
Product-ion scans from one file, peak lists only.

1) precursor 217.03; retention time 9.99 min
124.00:100 217.03:81
